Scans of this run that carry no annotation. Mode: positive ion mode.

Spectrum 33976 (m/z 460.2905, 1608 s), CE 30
59.0602:51 63.8925:42 88.1122:100 119.0856:54 163.8349:39 222.9190:34 278.1197:37 341.6721:40

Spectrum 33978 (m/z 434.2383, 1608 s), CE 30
50.5427:52 59.0604:74 88.1119:100 97.0641:84

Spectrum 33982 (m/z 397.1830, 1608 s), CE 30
55.8499:100 98.5315:95 107.8692:95 112.4996:91 234.0902:89

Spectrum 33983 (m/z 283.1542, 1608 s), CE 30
62.0294:46 104.9922:100 149.9919:40 217.1938:44 283.1539:79

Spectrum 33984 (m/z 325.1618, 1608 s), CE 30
94.5103:73 133.5592:77 169.0858:100

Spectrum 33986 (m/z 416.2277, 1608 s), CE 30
54.6322:40 88.1122:100 139.9171:35 160.9941:33

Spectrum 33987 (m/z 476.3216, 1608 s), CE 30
53.9134:52 58.8936:47 59.0602:100 85.8808:47 88.1118:76 97.9976:45 102.1274:44

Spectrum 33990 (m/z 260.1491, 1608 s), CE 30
56.0704:92 78.0936:95 80.0910:94 185.8884:100

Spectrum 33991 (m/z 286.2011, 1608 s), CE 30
50.1272:86 57.3844:84 90.2685:100 119.9695:93 219.2978:98 251.2671:87 267.8214:85

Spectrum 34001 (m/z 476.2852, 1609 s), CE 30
59.0604:58 88.1121:100 95.8925:53 126.0742:53 135.0785:53 220.1998:48

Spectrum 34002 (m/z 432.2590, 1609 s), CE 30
56.0363:26 59.0604:39 88.1120:100 91.9888:31 143.9110:27 380.2080:35

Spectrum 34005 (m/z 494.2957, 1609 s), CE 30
59.0605:85 89.9062:75 99.0437:100 108.9451:67 201.1849:76 236.1728:73 400.2424:85

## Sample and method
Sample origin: Caenorhabditis elegans
MS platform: Thermo Orbitrap ID-X Tribrid
Material: whole worms (day 1 adults)
Method: positive mode lipidomics, C18
Time: day 1 adult
Medium: NGM plates with OP50, 51 mM NaCl
Genotype: osm-8(dr170) mutant
This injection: sample source: C.Elegans tissue
Dataset: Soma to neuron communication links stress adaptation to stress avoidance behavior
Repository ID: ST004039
